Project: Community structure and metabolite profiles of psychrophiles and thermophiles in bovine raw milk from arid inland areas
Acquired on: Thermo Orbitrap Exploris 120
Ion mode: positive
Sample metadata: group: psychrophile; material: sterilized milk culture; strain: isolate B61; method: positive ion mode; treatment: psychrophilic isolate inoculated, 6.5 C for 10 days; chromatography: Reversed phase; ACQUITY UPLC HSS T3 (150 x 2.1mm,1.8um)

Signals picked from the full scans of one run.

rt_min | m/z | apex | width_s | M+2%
6.41 | 487.093 | 1.3e5 | 2 | -
6.41 | 730.538 | 1.0e5 | 23 | -
6.41 | 428.253 | 8.6e4 | 5 | -
6.41 | 878.700 | 7.8e4 | 5 | -
6.41 | 379.352 | 7.7e4 | 5 | -
6.41 | 201.973 | 7.3e4 | 4 | -
6.41 | 808.585 | 7.3e4 | 6 | -
6.42 | 421.342 | 1.1e5 | 6 | -
6.42 | 960.795 | 7.8e4 | 2 | -
6.42 | 129.102 | 7.2e4 | 6 | -
6.42 | 221.994 | 6.6e4 | 1 | -
6.42 | 238.217 | 1.5e5 | 5 | -
6.42 | 720.548 | 8.7e4 | 6 | -
6.42 | 700.645 | 8.7e4 | 7 | -
6.42 | 708.472 | 8.2e4 | 5 | -
6.42 | 521.140 | 7.4e4 | 1 | -
6.42 | 706.535 | 5.3e4 | 2 | -
6.42 | 440.446 | 5.1e4 | 3 | -
6.43 | 400.378 | 1.3e5 | 4 | -
6.43 | 455.353 | 1.2e5 | 4 | -
6.43 | 186.956 | 1.0e5 | 4 | -
6.43 | 688.450 | 9.6e4 | 7 | -
6.43 | 600.469 | 8.8e4 | 3 | -
6.43 | 289.154 | 8.7e4 | 2 | -
6.43 | 337.275 | 8.3e4 | 7 | -
6.43 | 961.800 | 7.7e4 | 2 | -
6.43 | 774.599 | 7.2e4 | 2 | -
6.43 | 251.201 | 1.5e5 | 3 | -
6.43 | 762.599 | 1.3e5 | 30 | -
6.43 | 284.259 | 5.4e4 | 2 | -
6.44 | 267.172 | 2.7e5 | 3 | -
6.44 | 313.366 | 1.9e5 | 4 | -
6.44 | 437.342 | 9.6e4 | 3 | -
6.44 | 474.326 | 9.1e4 | 4 | -
6.44 | 277.217 | 8.6e4 | 5 | -
6.44 | 468.385 | 2.1e5 | 3 | -
6.44 | 286.302 | 2.0e5 | 7 | -
6.44 | 394.404 | 1.4e5 | 2 | -
6.44 | 335.220 | 7.4e4 | 5 | -
6.45 | 330.098 | 2.9e5 | 2 | -
